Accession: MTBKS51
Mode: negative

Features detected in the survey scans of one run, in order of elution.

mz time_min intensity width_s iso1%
171.929 9.48 9.1e0 11 -
154.938 9.48 8.1e0 4 -
117.931 9.49 2.8e1 11 -
103.921 9.49 1.9e1 15 -
127.938 9.49 1.1e1 6 -
125.928 9.51 2.8e1 13 -
118.925 9.51 1.2e1 5 -
187.975 9.51 1.1e1 6 -
127.874 9.51 6.1e0 4 -
101.934 9.51 1.4e1 4 -
183.015 9.52 1.5e1 11 -
125.873 9.52 9.1e0 5 -
145.927 9.53 2.4e1 4 -
262.863 9.53 1.7e1 4 -
112.989 9.54 9.1e0 3 -
216.850 9.54 6.1e0 3 -
198.872 9.55 6.1e0 5 -
146.938 9.56 2.1e1 4 -
134.898 9.56 1.2e1 4 -
127.944 9.56 6.5e0 4 -
117.930 9.59 2.9e1 17 -
173.872 9.59 2.0e1 21 -
206.975 9.60 3.2e1 37 -
118.991 9.60 1.2e1 10 -
102.952 9.61 3.2e1 5 -
178.980 9.61 1.6e1 8 -
123.905 9.62 5.1e0 4 -
216.856 9.62 8.1e0 4 -
227.796 9.63 4.1e0 4 -
129.930 9.63 3.1e0 4 -
272.788 9.64 1.3e1 3 -
134.994 9.64 1.0e1 7 -
190.925 9.65 1.2e1 8 -
146.939 9.66 1.8e1 4 -
135.901 9.67 8.1e0 19 -
109.942 9.67 5.1e0 4 -
172.867 9.68 1.6e1 10 -
118.995 9.69 1.1e1 7 -
183.016 9.69 1.0e1 3 -
174.876 9.70 2.0e1 7 -
